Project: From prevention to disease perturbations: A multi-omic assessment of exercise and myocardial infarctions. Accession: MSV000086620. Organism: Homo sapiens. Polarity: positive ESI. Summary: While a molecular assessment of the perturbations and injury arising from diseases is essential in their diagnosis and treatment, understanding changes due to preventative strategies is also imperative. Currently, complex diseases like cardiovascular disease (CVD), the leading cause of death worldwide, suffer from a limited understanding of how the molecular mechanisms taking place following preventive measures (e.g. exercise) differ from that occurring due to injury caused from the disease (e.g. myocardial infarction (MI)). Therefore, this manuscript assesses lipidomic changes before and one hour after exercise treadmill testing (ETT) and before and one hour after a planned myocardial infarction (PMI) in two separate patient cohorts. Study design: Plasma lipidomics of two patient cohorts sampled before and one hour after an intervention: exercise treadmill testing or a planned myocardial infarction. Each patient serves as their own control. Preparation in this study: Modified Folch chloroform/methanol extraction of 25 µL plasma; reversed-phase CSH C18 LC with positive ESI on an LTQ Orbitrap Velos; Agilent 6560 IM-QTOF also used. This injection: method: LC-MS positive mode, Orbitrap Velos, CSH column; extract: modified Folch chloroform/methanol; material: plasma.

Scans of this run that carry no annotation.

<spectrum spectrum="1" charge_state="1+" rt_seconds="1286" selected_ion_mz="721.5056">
<mz>184.049 185.037 597.630 662.454 703.758</mz>
<int>100 8 5 18 4</int>
</spectrum>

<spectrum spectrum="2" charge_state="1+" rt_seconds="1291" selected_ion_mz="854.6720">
<mz>162.102 184.073 197.920 233.174 274.244 402.400 431.798 492.386 657.325 670.622</mz>
<int>6 100 7 8 7 6 6 14 6 8</int>
</spectrum>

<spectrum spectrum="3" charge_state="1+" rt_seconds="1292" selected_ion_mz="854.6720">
<mz>490.314 492.426 671.501 794.775 795.602 796.621 818.555 819.646 836.674 837.615</mz>
<int>9 19 22 21 70 100 31 12 24 19</int>
</spectrum>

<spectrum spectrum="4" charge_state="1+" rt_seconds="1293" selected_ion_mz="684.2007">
<mz>149.045 207.032 221.084 225.043 281.051 341.018 355.070 359.029 400.985 429.088</mz>
<int>20 13 39 18 18 100 46 41 14 22</int>
</spectrum>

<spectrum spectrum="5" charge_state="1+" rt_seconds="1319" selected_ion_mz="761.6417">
<mz>184.036 184.976 742.614</mz>
<int>100 16 16</int>
</spectrum>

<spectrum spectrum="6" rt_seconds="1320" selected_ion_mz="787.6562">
<mz>184.084 185.055 186.075 769.693</mz>
<int>100 26 8 24</int>
</spectrum>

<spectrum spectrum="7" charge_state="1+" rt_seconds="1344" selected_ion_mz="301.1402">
<mz>106.081 195.113 240.221 241.101 245.227 255.257 258.202 273.150 282.334 283.291</mz>
<int>13 18 27 15 55 16 15 15 64 100</int>
</spectrum>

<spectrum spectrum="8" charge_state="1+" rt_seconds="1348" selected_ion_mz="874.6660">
<mz>183.996 564.514 814.636 815.623 856.651 874.670</mz>
<int>100 3 20 11 3 15</int>
</spectrum>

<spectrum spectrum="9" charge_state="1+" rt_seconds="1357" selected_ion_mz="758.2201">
<mz>147.066 149.045 184.073 221.084 281.051 299.062 341.018 355.070 359.029 415.037</mz>
<int>26 42 27 43 100 39 71 33 29 43</int>
</spectrum>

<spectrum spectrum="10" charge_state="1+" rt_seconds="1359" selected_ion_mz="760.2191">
<mz>147.066 149.045 184.073 221.084 281.051 282.051 299.062 341.018 342.018 355.070</mz>
<int>11 17 100 14 29 13 13 18 12 9</int>
</spectrum>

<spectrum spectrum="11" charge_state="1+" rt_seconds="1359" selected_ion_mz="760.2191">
<mz>184.062 281.051 282.017 283.019 429.064 430.087 431.072 503.104 504.118 505.113</mz>
<int>82 100 50 38 35 36 30 52 69 73</int>
</spectrum>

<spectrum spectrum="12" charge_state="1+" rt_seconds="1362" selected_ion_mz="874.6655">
<mz>184.056 526.330 813.787 814.675 815.593</mz>
<int>38 10 9 100 54</int>
</spectrum>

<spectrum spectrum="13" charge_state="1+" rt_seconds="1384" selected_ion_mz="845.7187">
<mz>184.081 460.382 607.446 630.673 635.641 662.420 786.707 815.944 827.806 836.238</mz>
<int>66 25 84 33 26 63 43 18 100 31</int>
</spectrum>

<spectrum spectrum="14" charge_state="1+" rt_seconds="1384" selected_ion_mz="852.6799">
<mz>184.003 668.518 669.523 792.538 793.553</mz>
<int>100 4 3 17 14</int>
</spectrum>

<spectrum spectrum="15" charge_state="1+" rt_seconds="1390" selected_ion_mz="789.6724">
<mz>184.027 185.033 186.074 771.679</mz>
<int>100 25 9 26</int>
</spectrum>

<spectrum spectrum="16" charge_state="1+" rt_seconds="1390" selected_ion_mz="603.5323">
<mz>135.115 149.097 247.234 265.247 321.248 339.282 511.480 529.474 547.512 603.523</mz>
<int>10 8 27 100 18 42 6 28 7 64</int>
</spectrum>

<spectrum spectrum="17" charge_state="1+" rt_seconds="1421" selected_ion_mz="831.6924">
<mz>184.011 184.997 771.654 813.714</mz>
<int>100 6 4 29</int>
</spectrum>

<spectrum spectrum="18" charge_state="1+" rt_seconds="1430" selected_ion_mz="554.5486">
<mz>270.308 283.292 298.308 311.316 554.543</mz>
<int>33 8 12 32 100</int>
</spectrum>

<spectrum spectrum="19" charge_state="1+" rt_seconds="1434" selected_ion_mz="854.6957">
<mz>184.068 185.047 592.522 794.598 795.673</mz>
<int>100 3 3 9 8</int>
</spectrum>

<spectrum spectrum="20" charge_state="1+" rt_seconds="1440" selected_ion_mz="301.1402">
<mz>125.054 171.149 173.223 211.136 227.282 241.219 245.074 255.248 256.229 260.073</mz>
<int>16 15 45 30 27 20 100 21 14 34</int>
</spectrum>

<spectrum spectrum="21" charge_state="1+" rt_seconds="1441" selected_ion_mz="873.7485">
<mz>90.128 184.073 185.076 257.804 356.911 491.482 535.483 613.233 635.388 690.540</mz>
<int>6 100 11 6 6 6 6 6 16 10</int>
</spectrum>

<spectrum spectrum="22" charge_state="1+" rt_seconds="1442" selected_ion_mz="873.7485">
<mz>634.386 635.468 690.670 814.640 815.764 837.863 838.790 844.352 855.028 855.866</mz>
<int>17 100 55 26 11 40 17 16 29 50</int>
</spectrum>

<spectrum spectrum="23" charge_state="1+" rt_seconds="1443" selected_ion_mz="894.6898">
<mz>183.999 526.375 608.481 834.667</mz>
<int>100 5 6 3</int>
</spectrum>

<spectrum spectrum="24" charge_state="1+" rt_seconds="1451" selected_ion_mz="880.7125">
<mz>184.029 185.042 592.497 696.631 697.667 820.675 821.673 861.786 862.812 880.716</mz>
<int>100 4 5 6 5 12 10 4 5 46</int>
</spectrum>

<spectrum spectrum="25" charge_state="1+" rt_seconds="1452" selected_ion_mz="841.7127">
<mz>184.033 717.601 780.658 781.619 782.606 812.323 823.673</mz>
<int>100 5 6 37 10 6 32</int>
</spectrum>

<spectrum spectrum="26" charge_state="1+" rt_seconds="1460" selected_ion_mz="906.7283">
<mz>184.010 592.494 723.644 845.999 846.609 847.643 868.473 870.677 888.686</mz>
<int>100 13 6 3 11 8 4 6 4</int>
</spectrum>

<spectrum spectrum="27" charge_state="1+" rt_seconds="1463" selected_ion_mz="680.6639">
<mz>294.341 381.316 422.376 604.614 620.496 622.603 624.411 644.643 662.609 663.456</mz>
<int>4 8 8 30 6 43 11 9 100 23</int>
</spectrum>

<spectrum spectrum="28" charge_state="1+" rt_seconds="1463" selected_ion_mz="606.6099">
<mz>236.237 237.241 252.269 264.269 265.272 266.285 282.279 283.282 340.357 588.607</mz>
<int>58 49 12 100 100 35 22 22 15 24</int>
</spectrum>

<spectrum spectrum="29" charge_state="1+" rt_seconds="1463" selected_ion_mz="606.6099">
<mz>236.255 237.253 264.309 265.279 266.262 282.290 283.266 575.617 587.633 588.571</mz>
<int>16 12 30 28 9 4 3 13 100 39</int>
</spectrum>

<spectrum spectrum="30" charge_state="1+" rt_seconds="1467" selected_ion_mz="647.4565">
<mz>147.117 189.164 347.177 385.230 403.240 441.292 442.295 591.397 592.400 647.459</mz>
<int>1 1 6 2 2 16 5 4 1 100</int>
</spectrum>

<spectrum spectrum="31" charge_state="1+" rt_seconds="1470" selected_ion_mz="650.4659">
<mz>348.380 349.819 387.815 441.793 443.358 444.378 537.411 592.623 593.489 594.539</mz>
<int>10 5 11 35 100 5 4 19 61 6</int>
</spectrum>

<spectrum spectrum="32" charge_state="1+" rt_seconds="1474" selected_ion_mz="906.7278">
<mz>184.063 620.522 633.614 723.720 845.725 846.713 847.705 848.799 871.841 888.919</mz>
<int>100 12 5 8 11 94 60 4 5 4</int>
</spectrum>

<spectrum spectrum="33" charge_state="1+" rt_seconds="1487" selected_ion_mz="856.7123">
<mz>183.976 594.503 599.487 837.785</mz>
<int>100 3 7 3</int>
</spectrum>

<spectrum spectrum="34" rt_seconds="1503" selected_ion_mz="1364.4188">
<mz>1090.540 1282.924 1304.172 1304.794 1305.885 1328.422 1336.745 1345.901 1346.804 1347.844</mz>
<int>16 21 16 21 28 36 16 100 55 16</int>
</spectrum>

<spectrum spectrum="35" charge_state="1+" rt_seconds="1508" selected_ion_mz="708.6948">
<mz>411.371 632.672 650.673 652.305 654.720 663.672 673.662 690.599 691.706</mz>
<int>5 93 100 4 4 5 3 22 7</int>
</spectrum>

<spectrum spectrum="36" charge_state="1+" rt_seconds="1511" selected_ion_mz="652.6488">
<mz>268.299 280.300 282.315 284.295 298.310 300.289 301.293 316.320 354.374 634.648</mz>
<int>10 10 7 11 19 9 9 6 10 100</int>
</spectrum>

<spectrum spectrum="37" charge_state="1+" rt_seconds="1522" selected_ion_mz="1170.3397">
<mz>775.436 888.590 919.621 1002.523 1074.529 1111.728 1113.557 1126.301 1152.918 1153.924</mz>
<int>19 27 20 15 11 22 19 11 81 100</int>
</spectrum>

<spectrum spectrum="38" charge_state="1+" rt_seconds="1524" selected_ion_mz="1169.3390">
<mz>106.958 107.989 130.091 134.923 278.311 650.485 718.491 968.989 975.329 1152.775</mz>
<int>68 64 72 64 60 68 60 66 62 100</int>
</spectrum>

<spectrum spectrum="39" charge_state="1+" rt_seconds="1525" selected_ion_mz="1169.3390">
<mz>603.432 887.879 930.664 1037.632 1074.800 1111.679 1127.984 1140.508 1151.777 1152.800</mz>
<int>9 24 20 9 11 11 14 14 59 100</int>
</spectrum>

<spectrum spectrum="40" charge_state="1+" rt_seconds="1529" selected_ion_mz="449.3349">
<mz>106.947 149.023 150.027 162.977 232.979 254.050 289.047 298.717 307.060 418.405</mz>
<int>13 100 59 15 23 15 69 17 37 15</int>
</spectrum>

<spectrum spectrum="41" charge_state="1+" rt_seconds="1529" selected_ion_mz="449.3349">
<mz>85.038 141.134 142.159 289.178 290.118 291.149 308.201 309.213 393.034 431.206</mz>
<int>38 73 62 52 100 74 25 29 15 43</int>
</spectrum>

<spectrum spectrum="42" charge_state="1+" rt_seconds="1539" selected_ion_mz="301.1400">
<mz>171.047 189.041 219.119 245.081 255.218 260.004 282.155 283.189 285.108 301.138</mz>
<int>3 2 1 10 2 2 4 7 2 100</int>
</spectrum>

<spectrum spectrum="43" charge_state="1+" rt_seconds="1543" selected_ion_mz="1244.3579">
<mz>1112.878 1184.809 1186.698 1195.192 1198.731 1209.612 1213.920 1226.800 1227.852 1228.795</mz>
<int>11 7 8 11 9 15 7 99 100 6</int>
</spectrum>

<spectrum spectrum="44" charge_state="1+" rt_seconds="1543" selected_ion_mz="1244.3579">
<mz>845.924 896.057 923.826 1110.708 1111.881 1112.869 1186.305 1207.845 1225.912 1226.987</mz>
<int>5 3 4 3 8 6 3 3 100 52</int>
</spectrum>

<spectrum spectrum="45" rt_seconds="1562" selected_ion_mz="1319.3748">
<mz>899.702 1259.752 1261.924 1275.477 1276.834 1283.163 1286.900 1289.867 1301.028 1302.089</mz>
<int>37 49 22 25 21 61 20 30 57 100</int>
</spectrum>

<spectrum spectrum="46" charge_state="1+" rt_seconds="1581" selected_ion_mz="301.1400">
<mz>80.976 171.007 173.154 177.781 201.127 240.234 245.013 258.264 268.329 282.343</mz>
<int>11 42 12 11 16 18 100 12 18 32</int>
</spectrum>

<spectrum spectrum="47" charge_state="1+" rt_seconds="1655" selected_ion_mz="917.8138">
<mz>611.430 613.552 621.722 635.505 636.609 647.496 653.782 898.967 899.886 900.888</mz>
<int>31 48 52 100 37 30 35 41 89 32</int>
</spectrum>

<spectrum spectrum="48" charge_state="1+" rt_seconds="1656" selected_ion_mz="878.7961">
<mz>169.856 198.976 524.906 575.506 577.521 597.486 599.502 601.523 623.500 792.940</mz>
<int>16 16 16 79 64 85 76 61 100 17</int>
</spectrum>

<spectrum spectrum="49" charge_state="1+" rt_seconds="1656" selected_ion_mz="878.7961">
<mz>578.516 579.506 580.489 597.451 599.458 603.509 604.506 605.478 623.478 861.766</mz>
<int>75 80 60 55 52 65 83 65 70 100</int>
</spectrum>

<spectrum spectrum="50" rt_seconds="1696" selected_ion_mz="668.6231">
<mz>369.361 370.379 371.328 650.729 651.747 659.404</mz>
<int>40 100 60 5 13 3</int>
</spectrum>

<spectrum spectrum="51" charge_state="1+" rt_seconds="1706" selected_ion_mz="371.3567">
<mz>161.152 162.152 216.189 234.260 243.221 244.207 258.258 260.241 274.250 288.287</mz>
<int>37 34 44 38 48 100 58 69 48 67</int>
</spectrum>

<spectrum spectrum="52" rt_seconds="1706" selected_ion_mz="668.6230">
<mz>369.323 370.309 371.313 650.668 651.642</mz>
<int>39 100 69 7 13</int>
</spectrum>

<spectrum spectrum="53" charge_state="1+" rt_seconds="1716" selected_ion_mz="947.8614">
<mz>603.570 605.587 606.588 623.468 647.645 648.595 665.609 667.667 930.130 930.950</mz>
<int>45 44 40 40 100 80 71 41 70 44</int>
</spectrum>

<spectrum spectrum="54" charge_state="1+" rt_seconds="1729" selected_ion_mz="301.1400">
<mz>149.110 189.106 199.254 204.055 240.203 245.099 258.763 283.240 284.171 301.144</mz>
<int>2 6 3 2 4 12 3 7 3 100</int>
</spectrum>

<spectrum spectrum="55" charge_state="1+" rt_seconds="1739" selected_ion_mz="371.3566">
<mz>162.205 216.205 230.222 234.254 243.248 244.209 258.227 260.221 274.227 288.246</mz>
<int>35 44 36 40 49 100 63 70 56 69</int>
</spectrum>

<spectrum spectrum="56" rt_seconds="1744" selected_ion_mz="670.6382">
<mz>303.237 369.330 370.389 425.288 610.247 624.703 635.340 652.486 653.489 665.405</mz>
<int>100 37 54 12 10 12 15 69 91 11</int>
</spectrum>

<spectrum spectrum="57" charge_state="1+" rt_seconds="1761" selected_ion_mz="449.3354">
<mz>100.126 141.179 142.146 289.170 290.184 291.200 308.099 309.235 431.356 449.333</mz>
<int>16 77 62 46 87 100 39 32 31 53</int>
</spectrum>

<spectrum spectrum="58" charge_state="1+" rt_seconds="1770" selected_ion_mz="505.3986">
<mz>253.052 420.057 429.331 445.243 446.333 447.175 448.151 487.355 488.477 496.874</mz>
<int>10 17 11 29 13 13 12 54 21 100</int>
</spectrum>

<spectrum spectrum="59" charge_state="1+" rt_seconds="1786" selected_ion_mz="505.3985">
<mz>253.047 329.335 445.160 447.078 447.852 469.318 487.433 488.256 496.798 497.435</mz>
<int>19 18 41 64 17 17 80 21 100 37</int>
</spectrum>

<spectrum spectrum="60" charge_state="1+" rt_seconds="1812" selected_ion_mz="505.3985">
<mz>387.090 445.108 447.069 447.858 469.262 486.793 487.444 488.245 496.801 497.525</mz>
<int>12 47 41 12 13 24 40 14 100 32</int>
</spectrum>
